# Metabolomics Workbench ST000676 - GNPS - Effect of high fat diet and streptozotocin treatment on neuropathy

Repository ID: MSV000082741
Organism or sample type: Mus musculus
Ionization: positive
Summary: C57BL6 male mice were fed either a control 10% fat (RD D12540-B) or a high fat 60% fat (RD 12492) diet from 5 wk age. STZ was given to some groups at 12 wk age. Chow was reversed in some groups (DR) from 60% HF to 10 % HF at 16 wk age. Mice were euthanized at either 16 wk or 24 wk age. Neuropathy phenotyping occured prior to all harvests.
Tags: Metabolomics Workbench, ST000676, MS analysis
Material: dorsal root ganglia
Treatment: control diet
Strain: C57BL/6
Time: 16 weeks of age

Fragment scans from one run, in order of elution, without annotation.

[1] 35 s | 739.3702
m/z (Th)|Relative intensity
414.2170|100
425.1376|18
739.3746|21

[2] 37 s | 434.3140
m/z (Th)|Relative intensity
59.0628|13
119.0851|5
120.0887|3
121.0919|1
135.0802|2
136.0837|1
137.0854|1
282.1446|1
283.1418|1
376.2601|2
416.2153|1
417.2169|19
434.3133|100

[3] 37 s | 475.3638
m/z (Th)|Relative intensity
59.0623|8
88.1133|9
89.1140|2
100.1128|6
119.0838|2
302.1873|2
317.1332|2
376.2599|56
415.2112|5
416.2225|3
475.3636|100

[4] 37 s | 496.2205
m/z (Th)|Relative intensity
398.2402|11
414.2158|100
496.2165|13

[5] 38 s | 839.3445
m/z (Th)|Relative intensity
425.1371|30
453.1684|100
463.3651|24
464.3680|29
839.3439|24

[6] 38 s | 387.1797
m/z (Th)|Relative intensity
93.0703|2
105.0700|69
119.0484|2
121.0645|12
147.0640|2
267.1243|5
281.0997|3
331.1348|3
387.1830|100

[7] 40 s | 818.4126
m/z (Th)|Relative intensity
119.0846|11
281.1396|12
387.1794|27
397.2002|3
404.2002|11
414.2165|9
415.2136|100
432.2329|55
454.1623|7
633.5760|11
633.6055|5
818.4202|26

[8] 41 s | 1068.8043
m/z (Th)|Relative intensity
318.3007|100
693.5558|59
1068.8168|27

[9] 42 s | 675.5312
m/z (Th)|Relative intensity
140.1451|2
263.7352|2
300.2280|3
300.2771|33
376.2586|14
437.1862|5
437.2066|5
453.1527|2
460.4163|14
486.4086|4
486.4387|5
487.9063|43
599.5264|8
599.5484|8
600.5462|2
675.5264|100

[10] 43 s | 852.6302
m/z (Th)|Relative intensity
437.1937|96
438.1966|100
477.3824|67

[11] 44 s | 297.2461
m/z (Th)|Relative intensity
84.0794|3
93.0303|4
121.0297|6
122.0316|4
133.0652|10
143.1163|4
149.0228|100
149.0600|7
150.0267|92
161.1352|3
175.0700|4
175.1537|3
205.0846|11
206.0877|39
279.1606|11
279.2383|17
280.1623|54
297.2444|9

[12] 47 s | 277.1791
m/z (Th)|Relative intensity
59.0682|2
95.0435|2
107.0821|2
121.0262|2
133.0624|2
135.0816|3
137.0572|8
147.0712|6
149.0587|7
155.1071|2
157.0176|3
158.0048|3
165.0489|8
165.0596|2
177.0878|2
185.1277|2
193.1189|8
203.1497|2
216.8962|2
217.1312|3
221.1073|6
221.1213|28
235.1296|10
235.1870|4
259.1692|4
259.2114|2
260.2556|4
277.1776|100

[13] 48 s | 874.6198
m/z (Th)|Relative intensity
460.4137|100
689.6466|11
874.6241|47

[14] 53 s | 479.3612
m/z (Th)|Relative intensity
59.0599|1
88.1119|13
201.2052|2
230.2498|2
341.1775|1
359.1830|2
374.2647|1
381.1135|5
392.2305|1
392.2530|2
392.2786|1
419.1807|5
419.2050|2
438.1911|1
447.2260|4
462.2033|1
462.2283|3
462.2679|1
470.7643|1
479.3580|100

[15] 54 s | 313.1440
m/z (Th)|Relative intensity
91.0542|75
121.0296|7
149.0233|100
149.0582|8
205.0834|16
205.0956|9
219.1786|3
239.0658|7
295.2528|4
296.2192|4
313.1479|64

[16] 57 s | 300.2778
m/z (Th)|Relative intensity
55.0562|1
58.0671|17
130.9388|1
133.0903|1
135.1172|1
140.1430|13
153.0910|1
165.0953|1
171.1280|1
177.1102|1
193.1222|1
209.1499|5
214.9529|1
227.1935|1
235.1680|7
240.9888|1
259.1667|1
261.1838|1
263.7331|5
264.2392|1
265.1768|1
265.2173|4
275.2044|2
282.3160|2
283.1823|4
283.2295|4
283.2698|2
300.2787|100

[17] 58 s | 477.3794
m/z (Th)|Relative intensity
58.0707|1
59.0617|2
102.1285|22
133.0858|5
135.0860|3
335.1536|2
363.3066|7
365.1357|2
370.1362|1
380.3259|8
395.3003|1
414.9908|2
442.3329|1
460.1836|2
460.3093|3
477.3803|100

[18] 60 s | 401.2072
m/z (Th)|Relative intensity
59.0612|48
71.0647|3
88.1133|49
89.1148|20
187.1134|4
296.9565|7
319.1175|5
341.0914|8
366.2478|8
401.2026|100

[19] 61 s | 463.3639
m/z (Th)|Relative intensity
58.0717|1
88.1122|17
292.1866|2
294.2270|1
300.2766|1
365.1365|1
376.2516|1
376.2684|1
376.2938|10
381.1045|1
381.1222|3
403.1289|7
428.2426|1
446.1305|1
463.3680|100

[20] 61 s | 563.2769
m/z (Th)|Relative intensity
59.0618|7
59.0695|1
133.0822|2
466.3926|1
483.3907|4
483.4248|8
546.3870|1
563.2735|100

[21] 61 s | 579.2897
m/z (Th)|Relative intensity
300.7731|7
301.1427|100

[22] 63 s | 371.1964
m/z (Th)|Relative intensity
59.0621|99
147.0683|3
178.1245|4
178.1581|6
191.1594|4
234.1864|4
250.9933|5
268.2585|32
268.2765|12
275.2725|11
371.1962|100

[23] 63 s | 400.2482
m/z (Th)|Relative intensity
85.0285|4
88.1127|100
311.2906|4
317.1207|4
318.1178|15
333.2476|6
365.3054|4
383.1861|5
383.3220|13
400.2527|78

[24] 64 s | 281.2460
m/z (Th)|Relative intensity
121.0257|5
149.0227|47
150.0256|82
151.0271|100
206.0845|7
207.0901|18
263.2364|3
281.2498|6

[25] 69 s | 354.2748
m/z (Th)|Relative intensity
88.1130|100
135.1159|3
319.2666|5
337.2740|16
354.2771|59

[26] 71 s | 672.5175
m/z (Th)|Relative intensity
274.2727|100
655.3193|10
672.5165|18

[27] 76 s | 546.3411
m/z (Th)|Relative intensity
133.0813|1
177.1097|1
184.0735|25
185.0752|9
185.9895|1
186.0776|6
207.9968|7
209.1191|1
253.1294|1
291.2373|1
339.2946|4
441.2337|4
459.2355|1
459.2585|3
485.2056|3
487.2378|4
528.3458|2
529.3795|7
546.3474|100

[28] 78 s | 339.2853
m/z (Th)|Relative intensity
59.0615|6
98.9745|5
121.0260|10
121.0630|7
147.0813|3
149.0593|23
149.0963|4
158.9961|8
161.0944|7
175.1074|4
183.0791|2
189.1284|5
211.0760|3
217.1206|5
219.0242|3
241.1656|4
247.1162|4
256.1190|2
256.9646|11
267.1320|8
278.9148|3
278.9518|4
306.1581|2
321.1720|4
321.1957|4
321.2219|2
321.2763|7
339.2804|100

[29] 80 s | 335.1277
m/z (Th)|Relative intensity
125.1093|1
149.0212|6
151.1477|1
191.1867|1
256.9632|5
317.2628|2
335.1252|100

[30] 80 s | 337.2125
m/z (Th)|Relative intensity
59.0629|100
133.0701|3
279.0996|10
337.2135|88

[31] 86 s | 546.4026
m/z (Th)|Relative intensity
124.9970|3
165.0862|5
177.1145|4
184.0713|100
209.1199|4
247.2011|4
291.2296|18
335.2608|4
403.2296|17
403.2533|4
449.3883|4
485.2040|11
528.3461|10
529.2584|7
529.3735|58
529.3974|6

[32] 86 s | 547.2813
m/z (Th)|Relative intensity
59.0628|8
121.0644|1
124.9974|1
133.0802|3
165.0955|1
179.0691|1
184.0740|20
185.0741|2
209.1132|1
291.2336|2
292.2334|3
335.2496|1
336.2389|1
336.2751|1
399.1029|2
404.2532|5
460.2739|2
529.3608|6
530.3402|1
530.3796|23
547.2780|100

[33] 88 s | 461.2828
m/z (Th)|Relative intensity
59.0623|100
133.0827|4
151.0963|4
183.1295|6
331.2437|22
347.3144|55
356.9062|7
364.3369|28
400.9489|5
401.0846|5
403.3293|10
444.2949|47
444.3401|18

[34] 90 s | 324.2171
m/z (Th)|Relative intensity
81.0800|2
101.0585|2
149.0219|41
205.0861|21
263.9766|4
279.0962|7
279.1577|47
296.2924|4
307.2000|11
307.2580|15
324.2124|100

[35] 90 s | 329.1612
m/z (Th)|Relative intensity
59.0629|21
69.0681|3
88.1141|11
98.9845|39
104.9924|7
129.0142|11
138.9957|11
173.1362|12
174.9902|34
176.9895|30
185.0847|19
186.1111|6
187.1120|30
227.1363|11
252.9995|59
255.1176|11
311.2881|12
312.3037|8
312.3254|17
329.1610|100

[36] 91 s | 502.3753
m/z (Th)|Relative intensity
88.1119|1
121.0648|2
133.0853|3
165.0877|2
177.1102|2
247.2075|2
291.2295|5
359.2097|13
361.2690|4
361.2837|2
484.2885|2
485.3479|40
502.3689|100

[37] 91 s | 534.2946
m/z (Th)|Relative intensity
86.0994|1
104.1081|2
162.9543|1
239.1296|1
256.2682|1
435.3887|1
454.4073|1
475.2217|11
478.2419|1
489.2495|1
534.2943|100

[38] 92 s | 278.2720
m/z (Th)|Relative intensity
98.9759|15
107.0677|9
149.0225|100
158.0116|25
195.0675|5
205.0843|18
218.0299|6
218.0682|4
261.2411|29

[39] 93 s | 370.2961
m/z (Th)|Relative intensity
88.1132|7
102.1139|3
121.0682|18
127.1495|7
129.0609|4
133.0831|10
165.0923|17
172.1147|4
227.1289|100
251.1735|5
274.2759|4
284.2363|7
285.2509|4
313.2954|5
352.3197|6
352.3634|9
353.2237|6
353.2650|24
353.3392|12

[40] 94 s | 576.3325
m/z (Th)|Relative intensity
88.1118|5
104.1059|4
149.0251|7
150.0265|3
205.0879|6
279.1559|7
280.1517|5
280.1714|10
281.1632|4
321.2792|4
457.7886|3
459.2479|67
479.3873|24
479.4077|7
496.4185|50
496.4547|7
516.2313|9
518.3240|100
576.3317|40

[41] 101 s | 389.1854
m/z (Th)|Relative intensity
59.0608|4
111.0881|5
111.0994|2
129.0513|2
207.0262|1
223.0530|3
263.0160|7
307.2256|5
329.1673|2
340.2579|5
345.0143|3
372.3272|3
389.1850|100

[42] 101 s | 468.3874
m/z (Th)|Relative intensity
89.0584|6
133.0854|9
177.1111|5
283.1756|42
289.2725|2
409.2812|2
451.3654|42
468.3918|100

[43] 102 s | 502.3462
m/z (Th)|Relative intensity
104.1096|4
120.9647|15
164.0083|23
177.1034|4
339.2896|63
361.2633|3
361.2823|5
399.2585|7
405.3564|11
422.3885|13
443.2809|38
459.2202|7
459.2495|100
485.2851|11
485.3618|15
500.7383|5

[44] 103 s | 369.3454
m/z (Th)|Relative intensity
59.0636|36
88.1139|10
101.0626|5
123.1171|4
163.1474|2
171.1118|5
229.1046|6
279.1222|7
281.1646|4
282.2697|16
284.2388|14
301.1464|17
312.2661|7
327.0672|10
334.2781|15
351.3318|24
369.3471|100

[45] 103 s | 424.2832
m/z (Th)|Relative intensity
57.0713|3
89.0612|7
98.9845|6
133.0845|10
151.0984|4
155.0089|30
177.1120|4
239.1505|41
253.2507|13
407.2582|100
407.3361|43

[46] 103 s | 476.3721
m/z (Th)|Relative intensity
67.0591|1
85.0311|2
144.1061|1
194.9997|1
313.2723|4
333.2080|1
353.2749|1
364.1653|1
415.2175|2
415.2325|2
415.2495|1
433.2331|21
441.3420|2
458.2774|1
459.2735|3
459.2939|1
459.3167|1
474.8622|1
476.3740|100

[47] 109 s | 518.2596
m/z (Th)|Relative intensity
104.1066|10
146.9811|3
159.0645|9
240.2714|6
313.2771|5
381.2981|13
441.3240|5
457.2023|30
459.2483|92
475.2168|9
483.3824|3
518.2651|100

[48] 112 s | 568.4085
m/z (Th)|Relative intensity
184.0737|17
492.3446|5
510.3580|100
568.4113|21

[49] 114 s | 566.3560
m/z (Th)|Relative intensity
59.0629|8
184.0902|2
228.2696|2
367.2865|20
367.3104|3
508.3061|22
508.3341|2
533.2304|2
548.2864|3
566.3610|100

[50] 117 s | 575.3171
m/z (Th)|Relative intensity
59.0615|5
59.0718|1
149.0209|7
150.0261|5
184.0748|2
205.0822|7
206.0880|6
279.1603|11
280.1666|13
297.1911|4
297.2417|6
412.3100|2
517.2959|2
517.3810|1
575.3133|100

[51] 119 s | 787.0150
m/z (Th)|Relative intensity
473.2641|22
532.3356|100
787.0118|26
